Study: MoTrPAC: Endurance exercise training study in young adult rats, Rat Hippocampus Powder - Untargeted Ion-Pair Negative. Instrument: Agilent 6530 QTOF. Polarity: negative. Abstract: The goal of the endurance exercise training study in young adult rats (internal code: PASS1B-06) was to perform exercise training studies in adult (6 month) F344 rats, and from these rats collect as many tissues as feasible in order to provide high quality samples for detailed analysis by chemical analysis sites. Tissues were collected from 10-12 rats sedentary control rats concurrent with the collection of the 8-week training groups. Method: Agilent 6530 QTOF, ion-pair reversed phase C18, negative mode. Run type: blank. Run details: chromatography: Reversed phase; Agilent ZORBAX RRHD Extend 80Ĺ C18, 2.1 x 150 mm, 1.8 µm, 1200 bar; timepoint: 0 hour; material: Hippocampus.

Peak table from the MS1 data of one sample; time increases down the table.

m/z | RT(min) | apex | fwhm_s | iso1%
216.853 | 1.15 | 1.2e3 | 3 | -
416.978 | 1.15 | 1.2e3 | 5 | -
532.925 | 1.15 | 8.0e2 | 4 | -
374.992 | 1.17 | 1.5e3 | 5 | -
392.965 | 1.17 | 1.2e3 | 5 | -
456.994 | 1.17 | 1.1e3 | 5 | -
158.939 | 1.19 | 1.7e3 | 7 | -
117.929 | 1.19 | 9.8e2 | 6 | -
133.041 | 1.24 | 1.0e3 | 4 | -
280.113 | 1.25 | 1.4e3 | 4 | -
295.133 | 1.25 | 1.1e3 | 4 | -
214.180 | 1.25 | 9.2e2 | 6 | -
965.995 | 1.30 | 8.1e2 | 9 | -
1081.935 | 1.34 | 9.6e2 | 6 | -
524.086 | 1.37 | 7.4e2 | 7 | -
161.936 | 1.37 | 7.2e2 | 7 | -
519.069 | 1.42 | 1.9e3 | 8 | -
505.158 | 1.42 | 1.5e3 | 8 | -
601.071 | 1.42 | 1.5e3 | 10 | -
403.067 | 1.42 | 1.4e3 | 7 | -
625.059 | 1.42 | 1.2e3 | 10 | -
341.153 | 1.42 | 1.2e3 | 7 | -
523.133 | 1.42 | 1.2e3 | 5 | -
581.141 | 1.42 | 1.1e3 | 4 | -
637.028 | 1.42 | 1.0e3 | 7 | -
437.067 | 1.44 | 2.0e3 | 10 | -
455.039 | 1.44 | 1.7e3 | 9 | -
605.132 | 1.44 | 1.7e3 | 5 | -
214.181 | 1.44 | 1.5e3 | 5 | -
61.989 | 1.44 | 1.4e3 | 6 | -
121.089 | 1.44 | 1.4e3 | 5 | -
485.073 | 1.44 | 1.3e3 | 10 | -
607.087 | 1.44 | 1.2e3 | 9 | -
159.939 | 1.44 | 1.2e3 | 14 | -
399.324 | 1.44 | 1.1e3 | 7 | -
497.022 | 1.44 | 1.0e3 | 8 | -
623.133 | 1.44 | 9.6e2 | 7 | -
449.100 | 1.44 | 9.4e2 | 11 | -
719.028 | 1.44 | 9.0e2 | 11 | -
555.018 | 1.44 | 8.9e2 | 5 | -
367.098 | 1.44 | 8.7e2 | 8 | -
877.006 | 1.44 | 7.1e2 | 5 | -
683.077 | 1.44 | 6.9e2 | 6 | -
545.053 | 1.45 | 1.7e3 | 9 | -
132.923 | 1.45 | 1.2e3 | 9 | -
649.076 | 1.45 | 9.6e2 | 8 | -
127.002 | 1.45 | 9.6e2 | 11 | -
783.051 | 1.45 | 8.8e2 | 7 | -
561.058 | 1.47 | 1.6e3 | 11 | -
701.048 | 1.47 | 1.4e3 | 10 | -
379.054 | 1.47 | 1.1e3 | 11 | -
643.058 | 1.47 | 1.0e3 | 11 | -
368.153 | 1.47 | 8.1e2 | 8 | -
672.977 | 1.49 | 9.7e2 | 11 | -
695.028 | 1.49 | 9.4e2 | 10 | -
643.063 | 1.49 | 7.5e2 | 6 | -
532.928 | 1.50 | 1.2e3 | 11 | -
694.912 | 1.50 | 1.2e3 | 15 | -
518.955 | 1.50 | 1.0e3 | 9 | -
737.009 | 1.50 | 8.8e2 | 9 | -
798.966 | 1.50 | 7.1e2 | 7 | -
255.233 | 1.52 | 1.3e3 | 54 | -
581.990 | 1.52 | 9.7e2 | 6 | -
563.988 | 1.52 | 9.3e2 | 13 | -
639.986 | 1.52 | 8.9e2 | 10 | -
468.882 | 1.52 | 8.2e2 | 6 | -
622.974 | 1.52 | 7.9e2 | 8 | -
573.006 | 1.54 | 1.5e3 | 13 | -
612.907 | 1.54 | 9.3e2 | 6 | -
780.954 | 1.54 | 9.3e2 | 15 | -
734.928 | 1.55 | 1.5e3 | 11 | -
534.921 | 1.55 | 1.5e3 | 5 | -
610.911 | 1.55 | 1.1e3 | 10 | -
119.035 | 1.55 | 1.0e3 | 9 | -
575.943 | 1.55 | 7.5e2 | 9 | -
522.969 | 1.57 | 1.2e3 | 12 | -
578.936 | 1.57 | 1.1e3 | 6 | -
794.902 | 1.57 | 9.2e2 | 11 | -
896.934 | 1.57 | 7.1e2 | 12 | -
642.955 | 1.60 | 9.9e2 | 4 | -
692.911 | 1.62 | 1.8e3 | 41 | -
822.945 | 1.62 | 1.2e3 | 18 | -
580.933 | 1.62 | 1.1e3 | 13 | -
528.905 | 1.62 | 1.1e3 | 15 | -
612.897 | 1.62 | 9.7e2 | 15 | -
796.881 | 1.62 | 9.6e2 | 8 | -
484.976 | 1.62 | 9.5e2 | 14 | -
566.972 | 1.62 | 8.0e2 | 6 | -
662.987 | 1.64 | 2.0e3 | 45 | -
698.937 | 1.64 | 1.6e3 | 10 | -
632.886 | 1.64 | 1.5e3 | 13 | -
440.967 | 1.64 | 1.2e3 | 7 | -
482.984 | 1.65 | 1.8e3 | 16 | -
334.977 | 1.65 | 1.1e3 | 15 | -
283.264 | 1.65 | 9.8e2 | 26 | -
704.985 | 1.65 | 8.6e2 | 5 | -
834.901 | 1.65 | 8.3e2 | 12 | -
730.841 | 1.65 | 8.2e2 | 10 | -
606.975 | 1.65 | 8.1e2 | 6 | -
734.912 | 1.67 | 1.6e3 | 5 | -
878.954 | 1.67 | 1.2e3 | 11 | -
436.944 | 1.67 | 1.1e3 | 21 | -
578.929 | 1.67 | 1.1e3 | 15 | -
778.927 | 1.67 | 1.0e3 | 13 | -
638.877 | 1.67 | 8.6e2 | 8 | -
542.951 | 1.67 | 7.6e2 | 8 | -
524.968 | 1.67 | 6.9e2 | 19 | -
450.919 | 1.69 | 1.4e3 | 46 | -
700.924 | 1.69 | 1.3e3 | 14 | -
644.980 | 1.69 | 1.3e3 | 8 | -
856.925 | 1.69 | 1.3e3 | 13 | -
530.902 | 1.69 | 1.2e3 | 8 | -
532.977 | 1.69 | 1.0e3 | 29 | -
892.854 | 1.69 | 8.9e2 | 11 | -
676.937 | 1.69 | 8.0e2 | 17 | -
717.896 | 1.69 | 7.7e2 | 9 | -
534.919 | 1.70 | 1.9e3 | 11 | 35
452.915 | 1.70 | 1.7e3 | 13 | -
594.938 | 1.70 | 1.3e3 | 22 | -
672.936 | 1.70 | 8.4e2 | 15 | -
820.972 | 1.70 | 7.4e2 | 9 | -
587.003 | 1.72 | 2.0e3 | 21 | -
744.989 | 1.72 | 1.5e3 | 81 | -
559.972 | 1.72 | 1.4e3 | 7 | -
738.947 | 1.72 | 1.4e3 | 14 | -
340.993 | 1.72 | 1.2e3 | 22 | -
560.967 | 1.72 | 1.1e3 | 8 | -
717.961 | 1.72 | 9.9e2 | 26 | -
832.927 | 1.72 | 9.1e2 | 24 | -
551.033 | 1.72 | 8.2e2 | 17 | -
499.986 | 1.72 | 7.2e2 | 9 | -
844.962 | 1.72 | 7.1e2 | 13 | -
393.968 | 1.72 | 7.1e2 | 16 | -
756.947 | 1.74 | 1.5e3 | 40 | -
778.916 | 1.74 | 1.4e3 | 7 | -
604.974 | 1.74 | 1.1e3 | 34 | -
715.952 | 1.74 | 7.7e2 | 13 | -
775.921 | 1.74 | 7.4e2 | 9 | -
514.950 | 1.75 | 1.7e3 | 18 | -
728.990 | 1.75 | 1.1e3 | 24 | -
529.919 | 1.75 | 9.9e2 | 27 | -
938.923 | 1.75 | 9.2e2 | 19 | -
760.950 | 1.75 | 9.1e2 | 24 | -
581.990 | 1.75 | 8.8e2 | 14 | -
884.979 | 1.75 | 7.5e2 | 9 | -
651.011 | 1.77 | 7.2e2 | 7 | -
630.870 | 1.79 | 1.0e3 | 14 | -
542.918 | 1.79 | 9.7e2 | 11 | -
305.023 | 1.79 | 9.2e2 | 25 | -
936.909 | 1.79 | 9.1e2 | 7 | -
730.930 | 1.79 | 8.5e2 | 5 | -
544.871 | 1.79 | 7.9e2 | 7 | -
512.932 | 1.80 | 1.8e3 | 21 | -
452.912 | 1.80 | 1.3e3 | 20 | -
798.941 | 1.80 | 1.2e3 | 6 | -
393.053 | 1.80 | 1.1e3 | 7 | -
780.943 | 1.80 | 1.0e3 | 9 | -
718.957 | 1.80 | 9.0e2 | 9 | -
477.978 | 1.80 | 8.0e2 | 9 | -
438.969 | 1.80 | 7.3e2 | 12 | -
553.970 | 1.80 | 6.9e2 | 16 | -
416.978 | 1.82 | 2.0e3 | 40 | -
710.878 | 1.82 | 1.8e3 | 33 | -
694.905 | 1.82 | 1.3e3 | 30 | -
716.887 | 1.82 | 1.2e3 | 17 | -
584.997 | 1.82 | 1.1e3 | 7 | -
726.984 | 1.82 | 1.0e3 | 24 | -
557.056 | 1.82 | 1.0e3 | 5 | -
858.905 | 1.82 | 8.6e2 | 13 | -
940.920 | 1.82 | 8.1e2 | 7 | -
399.987 | 1.82 | 7.2e2 | 10 | -
658.942 | 1.84 | 1.8e3 | 24 | -
854.914 | 1.84 | 1.3e3 | 34 | -
132.924 | 1.84 | 1.1e3 | 12 | -
334.976 | 1.84 | 1.1e3 | 17 | -
970.839 | 1.84 | 9.5e2 | 8 | -
721.978 | 1.84 | 9.4e2 | 18 | -
742.933 | 1.84 | 8.2e2 | 7 | -
894.859 | 1.84 | 7.8e2 | 8 | -
902.970 | 1.84 | 7.0e2 | 12 | -
492.949 | 1.85 | 2.0e3 | 35 | -
612.908 | 1.85 | 1.3e3 | 31 | -
528.903 | 1.85 | 1.2e3 | 17 | -
382.013 | 1.85 | 1.2e3 | 34 | -
669.006 | 1.85 | 1.2e3 | 46 | -
776.917 | 1.85 | 1.1e3 | 22 | -
540.992 | 1.85 | 9.7e2 | 7 | -
599.957 | 1.85 | 9.2e2 | 21 | -
435.967 | 1.85 | 8.0e2 | 9 | -
667.000 | 1.85 | 7.9e2 | 11 | -
494.937 | 1.87 | 1.5e3 | 41 | -
785.005 | 1.87 | 1.3e3 | 27 | -
536.911 | 1.87 | 1.3e3 | 20 | -
712.871 | 1.87 | 1.1e3 | 8 | -
715.961 | 1.87 | 1.1e3 | 21 | -
223.020 | 1.87 | 8.4e2 | 13 | -
708.880 | 1.89 | 1.7e3 | 40 | -
752.901 | 1.89 | 1.3e3 | 34 | -
560.966 | 1.89 | 1.2e3 | 52 | -
556.870 | 1.89 | 1.0e3 | 11 | -
920.953 | 1.89 | 9.3e2 | 32 | -
520.971 | 1.89 | 8.9e2 | 19 | -
686.973 | 1.89 | 8.2e2 | 9 | -
728.850 | 1.89 | 7.0e2 | 11 | -
236.972 | 1.90 | 1.9e3 | 33 | -
400.978 | 1.90 | 1.8e3 | 26 | -
99.926 | 1.90 | 1.7e3 | 34 | -
662.934 | 1.90 | 1.3e3 | 19 | -
575.958 | 1.90 | 1.2e3 | 8 | -
572.836 | 1.90 | 1.2e3 | 15 | -
436.949 | 1.90 | 1.1e3 | 9 | -
468.885 | 1.90 | 1.0e3 | 23 | -
648.825 | 1.90 | 8.7e2 | 17 | -
457.998 | 1.90 | 8.4e2 | 18 | -
754.938 | 1.90 | 7.6e2 | 9 | -
318.973 | 1.90 | 7.6e2 | 9 | -
491.043 | 1.90 | 7.4e2 | 20 | -
316.979 | 1.92 | 1.9e3 | 23 | -
652.925 | 1.92 | 1.9e3 | 31 | -
600.954 | 1.92 | 1.5e3 | 40 | -
368.917 | 1.92 | 1.2e3 | 18 | -
896.940 | 1.92 | 1.1e3 | 19 | -
798.886 | 1.92 | 9.6e2 | 5 | -
590.937 | 1.92 | 9.2e2 | 6 | -
641.977 | 1.92 | 8.8e2 | 7 | -
340.995 | 1.92 | 8.7e2 | 11 | -
629.882 | 1.92 | 8.4e2 | 16 | -
728.839 | 1.92 | 7.8e2 | 9 | -
511.947 | 1.92 | 7.7e2 | 11 | -
840.944 | 1.92 | 7.3e2 | 8 | -
608.907 | 1.94 | 1.5e3 | 36 | -
626.877 | 1.94 | 1.5e3 | 37 | -
554.878 | 1.94 | 1.5e3 | 29 | -
796.887 | 1.94 | 1.4e3 | 35 | -
472.865 | 1.94 | 1.1e3 | 26 | -
672.939 | 1.94 | 1.1e3 | 9 | -
836.929 | 1.94 | 1.0e3 | 8 | -
659.944 | 1.94 | 9.1e2 | 32 | -
790.942 | 1.94 | 8.3e2 | 14 | -
551.888 | 1.94 | 7.5e2 | 20 | -
810.845 | 1.94 | 7.5e2 | 8 | -
624.994 | 1.94 | 7.3e2 | 14 | -
798.955 | 1.95 | 1.5e3 | 22 | -
718.877 | 1.95 | 1.3e3 | 17 | -
676.938 | 1.95 | 1.3e3 | 21 | -
374.927 | 1.95 | 1.2e3 | 38 | -
630.876 | 1.95 | 1.1e3 | 16 | -
826.992 | 1.95 | 1.1e3 | 10 | -
620.930 | 1.95 | 1.1e3 | 16 | -
736.851 | 1.95 | 1.1e3 | 12 | -
674.941 | 1.97 | 2.0e3 | 37 | -
804.974 | 1.97 | 1.2e3 | 20 | -
898.930 | 1.97 | 1.1e3 | 21 | -
726.989 | 1.97 | 1.1e3 | 18 | -
370.916 | 1.97 | 1.1e3 | 13 | -
858.917 | 1.97 | 9.4e2 | 16 | -
832.809 | 1.97 | 9.0e2 | 14 | -
960.962 | 1.97 | 8.6e2 | 29 | -
723.965 | 1.97 | 7.8e2 | 12 | -
635.964 | 1.97 | 7.4e2 | 25 | -
636.884 | 1.99 | 1.9e3 | 26 | -
639.976 | 1.99 | 1.7e3 | 37 | -
618.913 | 1.99 | 1.6e3 | 5 | -
774.914 | 1.99 | 1.6e3 | 27 | -
456.934 | 1.99 | 1.3e3 | 33 | -
622.930 | 1.99 | 1.1e3 | 16 | -
752.892 | 1.99 | 1.1e3 | 15 | -
817.921 | 1.99 | 9.6e2 | 18 | -
800.960 | 1.99 | 7.3e2 | 8 | -
634.888 | 2.00 | 1.9e3 | 32 | -
518.950 | 2.00 | 1.7e3 | 44 | -
709.022 | 2.00 | 1.4e3 | 19 | -
481.988 | 2.00 | 1.4e3 | 37 | -
856.924 | 2.00 | 1.0e3 | 11 | -
585.004 | 2.00 | 9.8e2 | 12 | -
814.849 | 2.00 | 9.5e2 | 8 | -
232.869 | 2.00 | 8.2e2 | 19 | -
1036.951 | 2.00 | 8.0e2 | 15 | -
633.962 | 2.00 | 7.6e2 | 9 | -
772.967 | 2.00 | 7.0e2 | 5 | -
628.876 | 2.02 | 1.7e3 | 31 | -
794.877 | 2.02 | 1.5e3 | 8 | -
460.907 | 2.02 | 1.1e3 | 23 | -
532.977 | 2.02 | 1.1e3 | 22 | -
818.918 | 2.02 | 1.1e3 | 10 | -
478.879 | 2.02 | 9.4e2 | 15 | -
471.972 | 2.02 | 9.1e2 | 11 | -
872.937 | 2.02 | 8.7e2 | 16 | -
830.823 | 2.02 | 7.6e2 | 8 | -
852.913 | 2.02 | 7.5e2 | 9 | -
509.014 | 2.02 | 7.3e2 | 8 | -
778.989 | 2.04 | 1.4e3 | 24 | -
820.953 | 2.04 | 1.3e3 | 23 | -
721.979 | 2.04 | 1.1e3 | 24 | -
808.851 | 2.04 | 1.1e3 | 6 | 59
617.917 | 2.04 | 1.1e3 | 19 | -
568.927 | 2.04 | 9.9e2 | 13 | -
296.899 | 2.04 | 9.7e2 | 16 | -
630.862 | 2.04 | 9.1e2 | 16 | -
687.911 | 2.04 | 8.2e2 | 10 | -
750.803 | 2.04 | 6.9e2 | 5 | -
762.963 | 2.05 | 1.3e3 | 40 | -
856.920 | 2.05 | 1.3e3 | 16 | -
618.920 | 2.05 | 1.3e3 | 11 | -
750.910 | 2.05 | 1.2e3 | 19 | -
780.932 | 2.05 | 1.1e3 | 21 | -
574.838 | 2.05 | 9.4e2 | 15 | -
462.125 | 2.05 | 9.0e2 | 14 | -
676.946 | 2.05 | 8.7e2 | 7 | -
572.944 | 2.05 | 8.0e2 | 6 | -
722.971 | 2.07 | 1.7e3 | 46 | -
838.947 | 2.07 | 1.5e3 | 38 | -
540.002 | 2.07 | 1.4e3 | 24 | -
650.847 | 2.07 | 1.0e3 | 29 | -
556.865 | 2.07 | 9.4e2 | 8 | -
232.976 | 2.07 | 8.9e2 | 7 | -
760.953 | 2.07 | 8.9e2 | 13 | -
724.963 | 2.07 | 8.1e2 | 19 | -
980.923 | 2.07 | 7.8e2 | 19 | -
860.926 | 2.07 | 7.4e2 | 11 | -
387.027 | 2.09 | 1.8e3 | 28 | -
772.912 | 2.09 | 1.8e3 | 25 | -
634.884 | 2.09 | 1.8e3 | 7 | -
716.952 | 2.09 | 1.5e3 | 21 | -
785.004 | 2.09 | 1.4e3 | 31 | -
469.030 | 2.09 | 1.3e3 | 38 | -
712.873 | 2.09 | 1.3e3 | 8 | -
550.952 | 2.09 | 1.3e3 | 20 | -
874.886 | 2.09 | 1.2e3 | 16 | -
720.888 | 2.09 | 1.2e3 | 8 | -
794.886 | 2.09 | 1.1e3 | 16 | -
730.846 | 2.09 | 1.1e3 | 8 | -
396.875 | 2.09 | 1.1e3 | 25 | -
642.972 | 2.09 | 1.0e3 | 27 | -
580.933 | 2.09 | 9.6e2 | 10 | -
460.912 | 2.09 | 9.4e2 | 7 | -
611.921 | 2.09 | 9.4e2 | 13 | -
912.821 | 2.09 | 9.1e2 | 10 | -
454.892 | 2.09 | 9.0e2 | 19 | -
696.986 | 2.10 | 2.0e3 | 25 | -
550.889 | 2.10 | 1.9e3 | 41 | -
814.936 | 2.10 | 1.9e3 | 21 | 49
596.950 | 2.10 | 1.4e3 | 32 | -
594.936 | 2.10 | 1.4e3 | 23 | -
634.950 | 2.10 | 1.4e3 | 29 | -
736.930 | 2.10 | 1.2e3 | 25 | -
732.846 | 2.10 | 1.1e3 | 14 | -
872.875 | 2.10 | 1.0e3 | 13 | -
693.919 | 2.10 | 1.0e3 | 28 | -
954.874 | 2.10 | 8.0e2 | 7 | -
704.006 | 2.10 | 8.0e2 | 27 | -
602.968 | 2.10 | 8.0e2 | 11 | -
818.934 | 2.10 | 7.7e2 | 18 | -
867.008 | 2.10 | 7.4e2 | 7 | -
658.942 | 2.12 | 1.9e3 | 34 | -
690.910 | 2.12 | 1.9e3 | 43 | -
714.889 | 2.12 | 1.7e3 | 37 | -
117.929 | 2.12 | 1.6e3 | 61 | -
378.904 | 2.12 | 1.2e3 | 32 | -
646.990 | 2.12 | 1.0e3 | 12 | -
702.938 | 2.12 | 1.0e3 | 10 | -
954.948 | 2.12 | 9.7e2 | 16 | -
542.912 | 2.12 | 8.9e2 | 14 | -
826.985 | 2.12 | 8.8e2 | 6 | -
960.964 | 2.12 | 7.7e2 | 5 | -
456.928 | 2.12 | 7.0e2 | 14 | -
394.961 | 2.14 | 1.5e3 | 15 | -
678.951 | 2.14 | 1.2e3 | 37 | -
778.925 | 2.14 | 1.2e3 | 26 | -
792.882 | 2.14 | 1.1e3 | 8 | -
514.954 | 2.14 | 1.1e3 | 18 | -
884.983 | 2.14 | 1.1e3 | 18 | -
530.907 | 2.14 | 1.0e3 | 22 | -
682.957 | 2.14 | 9.8e2 | 34 | -
750.907 | 2.14 | 9.4e2 | 4 | -
468.888 | 2.14 | 8.3e2 | 7 | -
115.921 | 2.14 | 8.1e2 | 13 | -
914.928 | 2.14 | 7.9e2 | 10 | -
553.972 | 2.14 | 7.9e2 | 7 | -
791.880 | 2.14 | 7.6e2 | 12 | -
890.922 | 2.15 | 1.0e3 | 10 | -
412.933 | 2.15 | 9.4e2 | 26 | -
436.073 | 2.15 | 9.1e2 | 19 | -
1039.929 | 2.15 | 8.4e2 | 14 | -
860.991 | 2.17 | 1.2e3 | 30 | -
347.087 | 2.17 | 1.1e3 | 8 | -
387.034 | 2.19 | 1.5e3 | 7 | -
551.056 | 2.19 | 1.1e3 | 7 | -
736.033 | 2.19 | 1.1e3 | 14 | -
874.053 | 2.19 | 8.3e2 | 11 | -
1062.012 | 2.19 | 7.8e2 | 8 | -
622.112 | 2.20 | 1.8e3 | 7 | -
660.939 | 2.20 | 1.3e3 | 9 | -
734.053 | 2.20 | 1.3e3 | 20 | -
382.117 | 2.20 | 1.2e3 | 7 | -
633.058 | 2.20 | 1.2e3 | 18 | -
631.054 | 2.20 | 8.6e2 | 6 | -
159.939 | 2.20 | 8.6e2 | 10 | -
506.026 | 2.20 | 8.4e2 | 7 | -
617.201 | 2.22 | 1.7e3 | 4 | -
